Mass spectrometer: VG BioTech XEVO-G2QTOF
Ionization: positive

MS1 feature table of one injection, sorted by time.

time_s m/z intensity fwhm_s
256 593.304 1.0e3 1
256 1183.446 8.6e2 3
256 622.362 6.5e2 1
256 327.232 1.5e3 1
256 459.311 8.8e2 3
256 585.342 8.0e2 2
256 309.221 7.7e2 3
256 1103.491 5.9e2 2
256 265.158 5.3e2 2
256 381.137 1.3e3 2
256 547.198 1.2e3 2
256 609.295 9.7e2 2
256 345.243 7.7e2 3
256 283.166 5.9e2 1
256 301.184 5.2e2 2
256 565.212 1.7e3 4
256 467.242 1.5e3 3
256 211.168 1.1e3 2
256 449.232 1.0e3 2
256 121.065 5.5e2 2
256 168.074 5.1e2 3
256 1203.450 9.8e2 1
256 283.170 7.6e2 2
256 327.229 1.0e3 1
256 442.304 8.8e2 4
256 590.273 7.9e2 1
256 486.257 6.1e2 3
257 505.277 1.3e3 1
257 566.218 6.1e2 1
257 506.267 5.7e2 1
257 373.222 1.6e3 3
257 169.086 6.6e2 4
257 151.112 9.5e2 3
257 741.404 9.5e2 2
257 193.159 7.3e2 3
257 314.139 6.0e2 2
257 327.237 5.9e2 1
257 951.270 1.3e3 2
257 510.211 8.9e2 2
258 1122.502 5.9e2 2
258 381.139 8.9e2 1
258 423.284 7.2e2 1
258 528.223 6.4e2 1
258 596.163 5.2e2 1
258 225.149 6.7e2 2
258 611.316 5.7e2 1
258 593.296 1.3e3 3
258 609.287 9.7e2 3
258 441.306 6.3e2 1
258 562.195 1.0e3 2
258 211.170 7.3e2 1
258 619.349 6.5e2 2
258 406.207 5.9e2 2
258 611.160 5.8e2 1
258 528.217 5.4e2 1
258 951.261 7.4e2 1
259 609.295 9.2e2 2
259 611.308 8.2e2 3
259 526.208 1.2e3 2
259 236.144 7.8e2 4
259 607.281 6.9e2 1
259 528.224 5.1e2 1
259 303.123 1.2e3 3
259 254.154 1.1e3 4
259 401.160 9.8e2 3
259 486.257 5.1e2 1
259 471.268 5.7e2 1
259 267.174 6.5e2 3
259 453.263 9.3e2 3
260 285.185 5.1e2 3
260 435.253 6.2e2 2
260 404.192 1.5e3 1
260 608.285 1.4e3 3
260 404.188 1.5e3 2
260 585.232 7.0e2 1
260 607.278 6.8e2 1
260 611.162 5.9e2 1
260 607.288 5.1e2 1
260 592.301 1.1e3 1
260 610.299 1.1e3 1
261 583.218 1.1e3 1
261 603.344 5.3e2 1
261 640.280 5.1e2 1
261 151.075 8.0e2 3
261 934.282 6.3e2 1
261 441.292 6.3e2 2
261 988.486 5.1e2 1
261 603.354 1.2e3 3
261 621.363 9.6e2 3
261 327.233 6.8e2 1
261 345.241 5.1e2 2
261 339.108 1.5e3 6
261 195.065 7.4e2 3
262 133.101 1.8e3 3
262 583.225 7.5e2 1
262 459.312 5.7e2 1
262 441.299 1.3e3 3
262 423.289 1.1e3 3
262 987.470 9.5e2 2
262 449.109 6.9e2 3
262 327.230 9.2e2 1
262 213.185 9.3e2 4
262 405.124 6.5e2 2
262 564.200 6.2e2 2
262 469.256 8.0e2 2
262 137.096 6.6e2 3
262 567.236 5.2e2 1
262 169.086 1.6e3 4
262 987.485 8.0e2 3
262 192.146 5.6e2 3
262 585.238 1.6e3 3
262 314.137 1.2e3 2
262 604.357 5.6e2 2
262 345.246 5.1e2 1
263 345.135 5.5e2 2
263 287.055 1.5e3 3
263 405.130 7.2e2 1
263 593.205 7.0e2 2
263 934.269 1.2e3 3
263 473.203 6.8e2 2
263 627.296 1.0e3 1
263 455.279 7.4e2 1
263 371.196 5.4e2 1
263 627.305 1.5e3 3
263 624.290 6.6e2 1
263 585.223 6.8e2 1
263 611.162 5.6e2 1
264 608.282 1.1e3 1
264 475.219 7.8e2 2
264 314.133 7.0e2 1
264 199.062 6.2e2 2
264 267.173 5.7e2 1
264 239.179 1.1e3 3
264 610.311 7.1e2 2
264 624.284 7.8e2 1
264 628.299 5.9e2 2
264 1037.512 5.4e2 1
264 483.236 1.1e3 2
264 285.185 8.7e2 2
264 257.190 1.2e3 2
264 592.280 5.7e2 1
265 455.276 6.7e2 2
265 753.330 1.0e3 3
265 475.224 5.9e2 1
265 377.166 9.2e2 3
265 549.222 5.4e2 1
265 303.233 5.4e2 1
265 199.060 5.3e2 1
265 207.065 5.2e2 4
265 483.234 8.9e2 1
265 217.083 6.4e2 3
265 590.277 6.4e2 1
265 368.161 8.8e2 3
265 377.175 7.4e2 0
265 130.966 5.5e2 3
266 624.287 7.0e2 2
266 375.235 5.1e2 1
266 368.660 5.3e2 1
266 753.319 5.1e2 2
266 604.259 9.7e2 2
266 372.211 6.1e2 3
266 409.164 9.5e2 2
266 163.149 5.9e2 3
266 414.189 5.7e2 3
267 441.299 5.2e2 3
267 192.146 7.9e2 3
267 935.291 1.1e3 1
267 210.157 1.8e3 3
267 151.075 9.5e2 2
267 455.281 6.7e2 2
267 421.272 5.3e2 0
267 416.261 1.1e3 2
267 624.282 8.9e2 0
267 549.218 8.1e2 4
267 963.280 6.3e2 3
267 178.058 6.7e2 4
268 339.108 1.8e3 4
268 1169.388 5.6e2 2
268 607.285 6.3e2 1
268 225.148 1.0e3 4
268 607.273 8.1e2 2
268 712.272 5.5e2 1
268 195.065 6.8e2 6
268 439.284 6.6e2 1
269 421.272 6.2e2 1
269 207.138 6.0e2 4
269 473.206 5.6e2 2
269 594.295 5.1e2 2
269 111.020 5.1e2 9
269 583.222 1.3e3 2
269 137.096 5.4e2 3
269 711.271 1.3e3 3
269 133.101 1.1e3 3
269 303.233 9.6e2 3
270 737.335 6.6e2 1
270 365.141 6.1e2 2
270 737.349 6.2e2 1
270 712.267 5.1e2 1
270 423.291 6.7e2 3
270 606.264 1.1e3 1
270 583.229 7.5e2 1
270 621.270 1.3e3 1
270 611.321 7.2e2 1
271 711.278 8.7e2 1
271 169.090 5.1e2 1
271 610.306 1.8e3 1
271 158.961 1.2e3 15
271 591.285 1.1e3 1
271 610.316 1.2e3 1
271 591.297 5.8e2 1
271 625.295 5.8e2 1
271 460.229 6.9e2 2
272 591.276 9.0e2 2
272 135.117 7.5e2 2
272 578.314 5.5e2 1
272 610.307 1.6e3 1
272 373.223 1.4e3 2
272 740.349 5.1e2 1
272 588.265 7.6e2 3
272 119.085 5.1e2 2
272 591.286 1.1e3 1
272 551.235 5.7e2 2
272 738.357 7.3e2 2
273 592.201 8.0e2 1
273 425.304 5.4e2 2
273 389.126 8.5e2 3
273 739.337 7.4e2 0
273 299.203 7.1e2 1
273 317.212 6.3e2 2
273 455.280 5.6e2 1
273 549.222 6.2e2 1
273 740.360 6.1e2 2
273 335.221 5.9e2 1
273 294.634 5.5e2 1
273 810.348 7.5e2 1
273 1163.466 5.8e2 1
273 147.117 5.2e2 2
273 165.127 5.5e2 3
273 1247.590 5.1e2 2
274 1224.512 9.2e2 1
274 1247.564 1.1e3 1
274 1162.455 7.7e2 1
274 1163.440 5.2e2 1
274 594.303 1.2e3 2
274 294.638 8.4e2 1
274 810.350 8.3e2 1
274 285.629 6.2e2 3
274 592.209 5.3e2 1
274 628.293 7.0e2 3
274 1144.567 5.5e2 1
274 1144.551 6.9e2 2
274 584.227 1.1e3 1
274 755.344 6.0e2 2
274 575.288 1.4e3 3
274 1248.568 7.8e2 1
274 1236.535 5.8e2 2
274 1225.530 5.3e2 2
274 738.365 5.1e2 1
275 439.195 1.1e3 1
275 549.217 1.1e3 4
275 1224.497 1.0e3 2
275 1145.549 5.5e2 2
275 167.070 1.6e3 3
275 185.080 8.0e2 2
275 567.227 5.9e2 1
275 547.201 1.4e3 2
275 1128.548 5.5e2 1
276 594.295 9.8e2 1
276 1208.515 1.4e3 2
276 1220.034 7.5e2 1
276 755.325 5.9e2 1
276 1126.521 6.3e2 1
276 622.268 5.3e2 1
276 1221.060 5.2e2 2
276 125.060 6.2e2 5
276 1177.468 5.9e2 2
276 1233.593 5.4e2 1
276 1213.051 1.5e3 2
276 1213.537 1.2e3 1
276 1218.566 8.9e2 1
276 1220.533 7.4e2 1
276 755.335 7.2e2 1
276 1140.560 5.5e2 1
276 1126.559 5.5e2 2
276 278.130 1.1e3 1
276 594.283 8.0e2 1
276 208.117 5.5e2 2
276 612.284 5.4e2 1
276 1222.048 5.2e2 1
276 123.080 5.2e2 1
276 1212.040 1.2e3 2
276 1231.541 1.1e3 1
276 1214.057 6.6e2 1
276 451.251 6.4e2 1
276 609.236 6.2e2 2
277 1176.471 1.1e3 1
277 433.239 5.4e2 4
277 287.138 9.8e2 3
277 1213.026 9.8e2 1
277 263.636 6.3e2 1
277 1232.580 9.8e2 1
277 405.190 9.4e2 3
277 641.283 5.9e2 1
277 622.267 5.5e2 1
277 1218.582 1.2e3 1
277 448.217 7.5e2 2
277 295.643 7.4e2 3
277 125.096 7.1e2 4
277 1110.533 5.5e2 1
277 1213.565 7.5e2 1
277 1203.535 6.3e2 1
277 956.438 5.3e2 2
277 386.180 5.1e2 1
277 612.300 9.2e2 2
277 1176.491 5.2e2 1
277 627.290 5.1e2 1
277 277.632 1.7e3 3
277 217.121 6.2e2 2
277 430.205 5.9e2 2
277 283.169 1.2e3 2
277 576.291 1.0e3 1
277 272.638 8.5e2 1
277 1110.546 6.5e2 1
278 1232.562 6.4e2 1
278 265.159 8.7e2 3
278 268.628 7.2e2 3
278 1218.557 6.4e2 0
278 467.243 5.1e2 3
278 451.244 7.1e2 2
278 485.254 5.6e2 1
278 448.210 7.6e2 1
278 534.808 6.9e2 2
278 626.278 5.9e2 1
279 1230.669 7.5e2 1
279 485.217 6.4e2 1
279 535.309 5.3e2 2
279 1064.488 1.0e3 1
279 810.344 7.7e2 1
279 767.413 7.4e2 1
279 626.302 6.2e2 1
279 547.194 5.2e2 1
279 330.250 1.0e3 3
279 1066.501 6.5e2 3
279 578.303 5.6e2 3
279 485.245 5.3e2 1
279 606.384 8.2e2 1
279 1066.515 5.5e2 1
279 444.321 9.4e2 3
279 596.311 6.1e2 2
279 1065.490 8.8e2 2
279 1081.539 6.1e2 1
279 569.350 5.9e2 1
279 389.282 1.0e3 1
279 1064.509 7.8e2 1
279 577.303 1.7e3 3
279 767.424 1.1e3 3
279 389.276 7.7e2 1
280 587.360 1.5e3 2
280 1064.475 8.2e2 1
280 459.216 8.1e2 1
280 739.343 5.7e2 1
280 312.239 5.1e2 1
280 444.316 1.0e3 1
280 389.287 8.5e2 1
280 593.309 6.2e2 2
280 949.500 5.2e2 3
280 587.356 1.1e3 1
280 624.384 5.6e2 1
280 210.158 9.9e2 3
280 929.455 7.8e2 3
280 422.193 7.7e2 1
280 285.183 7.3e2 3
280 269.193 5.1e2 0
280 271.206 5.1e2 2
280 606.379 9.5e2 1
280 569.352 6.6e2 3
281 193.159 8.0e2 3
281 151.112 6.2e2 2
281 461.240 8.4e2 2
281 299.238 7.2e2 3
281 930.469 6.2e2 2
281 461.235 7.7e2 3
281 603.353 1.7e3 3
281 621.365 9.1e2 2
281 251.176 6.5e2 2
281 929.426 6.5e2 2
281 406.287 6.3e2 1
281 309.221 1.5e3 3
281 770.329 9.0e2 3
281 740.345 6.0e2 3
282 533.224 1.8e3 3
282 783.425 7.2e2 3
282 143.072 7.0e2 2
282 435.254 6.7e2 3
283 407.257 1.5e3 3
283 303.232 1.3e3 3
283 407.301 7.5e2 1
283 585.338 7.2e2 3
283 569.240 7.2e2 4
283 351.155 7.1e2 2
